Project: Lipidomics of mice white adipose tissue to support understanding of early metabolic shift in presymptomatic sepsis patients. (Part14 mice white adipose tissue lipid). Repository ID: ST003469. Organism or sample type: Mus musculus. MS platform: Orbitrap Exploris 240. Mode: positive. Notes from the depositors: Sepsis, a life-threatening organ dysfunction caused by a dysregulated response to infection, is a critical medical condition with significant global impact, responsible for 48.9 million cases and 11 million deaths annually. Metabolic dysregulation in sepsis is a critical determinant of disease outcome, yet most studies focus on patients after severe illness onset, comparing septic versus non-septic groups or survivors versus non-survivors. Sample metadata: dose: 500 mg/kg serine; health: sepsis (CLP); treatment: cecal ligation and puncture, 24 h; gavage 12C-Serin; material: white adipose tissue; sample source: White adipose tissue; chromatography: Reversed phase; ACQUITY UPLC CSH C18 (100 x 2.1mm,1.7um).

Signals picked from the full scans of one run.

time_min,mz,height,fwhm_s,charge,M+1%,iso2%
5.45,712.292,1.7e6,5,1,57,40
5.45,940.229,1.4e6,5,1,71,70
5.45,445.120,1.2e6,13,1,40,-
5.45,671.182,9.4e5,5,-,-,-
5.45,968.261,8.3e5,5,1,91,78
5.45,804.265,7.7e5,6,1,55,61
5.45,672.179,7.5e5,4,-,-,-
5.45,577.126,6.7e5,5,1,61,23
5.45,203.086,5.7e5,7,-,-,-
5.45,954.242,4.9e5,5,1,82,66
5.45,684.256,4.9e5,5,1,65,64
5.45,675.199,4.5e5,5,1,55,42
5.45,610.183,3.0e5,7,1,47,-
5.45,438.379,2.9e5,75,-,-,-
5.46,684.454,9.6e5,5,1,45,-
5.46,299.062,7.1e5,6,-,-,-
5.46,744.260,4.6e5,52,-,-,-
5.46,611.365,4.0e5,5,1,48,-
5.46,704.523,4.0e5,7,-,-,-
5.46,711.268,3.7e5,6,-,-,-
5.46,934.128,3.6e5,5,1,88,-
5.46,419.314,3.4e5,8,2,50,-
5.46,1003.268,2.9e5,3,-,-,-
5.46,819.282,2.8e5,9,-,-,-
5.47,482.405,2.9e5,45,-,-,-
5.49,716.229,2.0e6,6,1,72,64
5.49,1000.269,3.4e5,5,1,74,84
5.49,746.259,2.9e5,32,-,-,-
5.50,837.621,5.8e5,6,1,48,23
5.50,383.331,4.7e5,6,-,-,-
5.57,517.903,1.5e6,6,2,66,-
5.57,818.242,1.5e6,5,1,70,52
5.57,741.195,6.3e5,6,1,73,55
5.57,832.294,5.6e5,10,1,82,64
5.57,972.164,3.8e5,7,-,-,-
5.57,973.164,3.7e5,6,1,83,58
5.57,1028.226,2.9e5,6,1,81,71
5.58,790.212,3.4e6,5,1,73,58
5.58,804.227,1.6e6,5,1,69,59
5.58,767.135,1.3e6,5,1,72,56
